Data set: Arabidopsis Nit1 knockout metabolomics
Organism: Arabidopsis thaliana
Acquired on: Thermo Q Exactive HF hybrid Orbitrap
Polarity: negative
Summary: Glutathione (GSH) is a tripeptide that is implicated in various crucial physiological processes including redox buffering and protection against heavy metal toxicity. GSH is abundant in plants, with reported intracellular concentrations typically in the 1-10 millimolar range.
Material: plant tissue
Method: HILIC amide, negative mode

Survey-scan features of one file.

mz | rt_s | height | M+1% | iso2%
231.8103 | 261 | 8.9e5 | - | -
359.8346 | 261 | 6.0e5 | - | -
254.9335 | 261 | 4.3e5 | - | -
277.7579 | 261 | 7.5e5 | - | -
252.9356 | 261 | 6.1e5 | - | -
279.7562 | 261 | 4.7e5 | - | -
273.0256 | 261 | 4.2e5 | - | -
275.7602 | 261 | 4.1e5 | - | -
213.0781 | 261 | 3.8e5 | - | -
101.0232 | 262 | 1.6e6 | - | -
224.7627 | 262 | 1.3e6 | - | -
135.0441 | 262 | 1.2e6 | 14 | -
235.8055 | 262 | 2.2e5 | - | -
335.0623 | 262 | 2.1e5 | - | -
485.7085 | 262 | 2.2e6 | - | -
487.7063 | 262 | 1.7e6 | - | -
298.6845 | 262 | 1.6e6 | - | -
331.6553 | 262 | 1.3e6 | - | -
329.6578 | 262 | 1.2e6 | - | -
290.9548 | 262 | 1.1e6 | - | -
441.7584 | 262 | 1.1e6 | - | -
288.9567 | 262 | 1.1e6 | - | -
285.7080 | 262 | 9.6e5 | - | -
371.6095 | 262 | 9.4e5 | - | -
287.7054 | 262 | 9.2e5 | - | -
379.6011 | 262 | 9.0e5 | - | -
387.1301 | 262 | 7.7e5 | - | -
443.7563 | 262 | 6.9e5 | - | -
333.6535 | 262 | 6.8e5 | - | -
361.8324 | 262 | 6.8e5 | - | -
483.7106 | 262 | 6.3e5 | - | -
241.7579 | 262 | 5.6e5 | - | -
439.7606 | 262 | 5.4e5 | - | -
395.8112 | 262 | 5.4e5 | - | -
489.7042 | 262 | 5.1e5 | - | -
270.9291 | 262 | 4.7e5 | - | -
272.9304 | 262 | 3.7e5 | - | -
283.7104 | 262 | 3.7e5 | - | -
327.6602 | 262 | 3.4e5 | - | -
239.7602 | 262 | 3.2e5 | - | -
